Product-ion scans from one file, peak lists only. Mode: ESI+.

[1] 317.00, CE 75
91.0540	8
97.0290	7
119.0490	9
120.0570	5
132.0570	13
133.0290	7
148.0520	17
153.0190	100
163.0760	20
191.0710	4

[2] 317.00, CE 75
89.0390	44
111.0440	18
117.0340	27
134.0370	21
135.0440	12
149.0600	22
163.0400	8
167.0350	100
273.0720	47
301.0670	10

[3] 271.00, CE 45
119.0490	13
121.0280	5
145.0290	12
153.0190	100
163.0390	5
203.0700	7
225.0550	11
229.0500	19
243.0660	4
247.0610	4

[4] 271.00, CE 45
242.0580	100
243.0610	17

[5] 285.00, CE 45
153.0190	5
242.0580	8
270.0530	100
271.0560	7

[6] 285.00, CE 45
88.0760	64
102.0910	100
116.1070	60
130.1230	34
144.1390	23
172.1700	23
186.1860	25
200.2010	27
214.2170	26
228.2330	19

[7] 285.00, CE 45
150.1360	4
222.9700	17
243.1360	4
243.8850	18
247.2430	7
248.2460	5
249.2500	70
261.8950	5
267.2600	100
268.2630	8

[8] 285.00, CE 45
110.0710	31
151.0980	31
202.1090	39
222.9690	45
242.1410	72
243.1360	100
244.0280	31
244.1310	34
257.1510	43
267.1360	57

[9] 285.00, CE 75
153.0190	11
242.0580	100
243.0610	9
270.0530	9

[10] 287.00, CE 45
135.0440	12
137.0230	10
153.0180	100
161.0240	11
179.0340	7
219.0650	5
241.0500	13
245.0450	14
258.0480	25
269.0460	8

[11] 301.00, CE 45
223.9440	100

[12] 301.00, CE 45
286.0480	100
287.0510	5
